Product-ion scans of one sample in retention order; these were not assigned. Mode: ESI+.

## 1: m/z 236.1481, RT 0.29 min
236.147 100
144.101 29
84.959 27
198.925 14
100.979 10
218.931 9
99.979 8
117.991 8
110.007 8
98.975 8
101.006 7
130.940 7
210.949 7
162.904 6
82.944 6
200.920 6
170.029 6
174.927 5
192.938 5
146.931 4
200.963 4

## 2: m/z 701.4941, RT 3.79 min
701.494 100

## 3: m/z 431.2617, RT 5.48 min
431.260 100
80.948 13
82.945 3

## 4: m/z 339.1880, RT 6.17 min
339.190 100
229.079 14
105.072 6
191.069 5
251.122 5
209.078 5

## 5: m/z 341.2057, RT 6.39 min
341.203 100
231.097 12
123.081 6
175.115 4

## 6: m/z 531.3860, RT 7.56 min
531.386 100
209.076 2
123.041 1
179.064 1

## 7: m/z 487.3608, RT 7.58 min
487.359 100
375.171 13
263.046 5
319.109 5
320.111 5
376.172 5
80.946 3
123.039 3
431.230 2
138.905 2
377.180 2
209.081 2
256.818 2
196.865 1
195.097 1
431.329 1

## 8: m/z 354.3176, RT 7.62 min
99.060 100
80.948 73
123.038 73
131.087 65
113.077 59
313.293 55

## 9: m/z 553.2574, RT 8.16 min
553.254 100
419.182 8
123.040 8
198.864 6
256.819 6
197.073 6
181.082 5
551.302 4
235.131 4
216.920 3
293.129 3
283.111 3
220.105 3
365.157 3
109.064 3
200.858 3
219.097 3
265.098 3
223.090 3
80.948 3
163.072 3
251.095 3

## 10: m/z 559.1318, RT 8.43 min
559.132 100
123.040 5
557.419 4
179.069 4
356.070 3
237.107 3
253.102 3
249.108 2
224.061 2
197.079 2
211.096 2
357.080 2
137.055 2
221.118 2
121.063 2
239.084 2
265.139 1

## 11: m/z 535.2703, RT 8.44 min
535.269 100
507.273 14
355.069 13
223.062 10
285.008 9
299.059 6
225.040 6
266.996 6
447.223 5
371.099 5
532.367 4
508.279 4
533.370 4
267.121 3
448.209 3
207.031 2
357.079 2
508.234 2
295.151 2
435.249 2
123.039 2
436.255 2
224.060 2
283.040 2
434.253 2
137.058 2
181.080 2
217.116 2
433.205 2
289.142 2
281.053 2
356.068 2
532.856 2
509.276 2

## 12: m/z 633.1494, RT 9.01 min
633.150 100
357.063 2
137.057 2
123.042 2
197.076 2
300.807 2
256.820 1
216.920 1
242.844 1
631.501 1
373.108 1
225.051 1
237.106 1
80.947 1
183.059 1
631.442 1
251.120 1
122.063 1
239.088 1
221.111 1
253.103 1
300.064 1
181.079 1
164.081 1
360.020 1
299.069 1
307.152 1
573.438 1
97.066 1
223.067 1
211.093 1
140.078 1
431.097 1
302.806 1
311.186 1
203.061 1

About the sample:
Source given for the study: fish gut microbiome
Acquired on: maXis
Method: maXis LC-MS/MS
Material: gut microbiome culture with seaweed
Project: Seaweed Digestion Cultures
Keywords: fish, seaweed, metabolomics
